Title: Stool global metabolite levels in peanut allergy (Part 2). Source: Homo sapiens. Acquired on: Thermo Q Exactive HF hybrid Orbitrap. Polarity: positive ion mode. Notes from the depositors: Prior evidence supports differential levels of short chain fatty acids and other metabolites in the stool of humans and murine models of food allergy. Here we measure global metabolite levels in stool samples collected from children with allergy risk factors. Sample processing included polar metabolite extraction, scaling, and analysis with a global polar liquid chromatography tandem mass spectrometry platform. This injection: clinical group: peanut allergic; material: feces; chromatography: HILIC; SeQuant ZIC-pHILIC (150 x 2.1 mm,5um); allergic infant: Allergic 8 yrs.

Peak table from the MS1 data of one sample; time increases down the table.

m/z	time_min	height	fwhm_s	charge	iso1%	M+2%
134.0816	5.50	3.8e5	8	-	-	-
130.0866	5.50	3.3e5	27	-	-	-
200.0920	5.50	3.1e5	9	-	-	-
159.0848	5.50	2.6e5	15	-	-	-
202.1082	5.50	2.5e5	8	-	-	-
216.0864	5.50	2.2e5	27	-	-	-
227.1026	5.50	2.1e5	21	-	-	-
183.1021	5.50	1.7e5	31	-	-	-
248.1503	5.50	1.6e5	24	-	-	-
299.1698	5.50	1.5e5	20	-	-	-
306.1562	5.50	1.5e5	109	-	-	-
300.1426	5.50	1.5e5	25	-	-	-
369.2262	5.50	1.4e5	6	-	-	-
79.0422	5.50	1.2e5	7	-	-	-
255.0743	5.50	1.2e5	17	-	-	-
324.1425	5.50	1.2e5	34	-	-	-
210.0754	5.50	1.2e5	39	-	-	-
128.0496	5.50	1.1e5	17	-	-	-
193.0631	5.50	1.1e5	11	-	-	-
187.0802	5.50	1.1e5	13	-	-	-
305.1852	5.50	9.7e4	20	-	-	-
234.0780	5.50	9.4e4	8	-	-	-
247.1665	5.50	9.2e4	51	-	-	-
186.1129	5.52	5.2e5	55	-	-	-
226.1195	5.52	3.7e5	20	-	-	-
166.0727	5.52	1.6e5	10	-	-	-
113.0602	5.52	1.6e5	47	-	-	-
206.0812	5.52	1.5e5	14	-	-	-
174.0588	5.52	1.4e5	13	-	-	-
328.1376	5.52	1.2e5	126	-	-	-
174.1493	5.52	1.2e5	7	-	-	-
216.1235	5.54	4.8e5	20	-	-	-
224.1039	5.54	4.5e5	5	-	-	-
192.0186	5.54	2.1e5	17	-	-	-
347.2440	5.54	1.1e5	19	-	-	-
165.0662	5.56	5.1e5	24	-	-	-
211.1079	5.56	1.4e5	23	-	-	-
255.1326	5.56	1.3e5	31	-	-	-
86.0971	5.56	1.0e5	56	-	-	-
308.1132	5.56	9.6e4	46	-	-	-
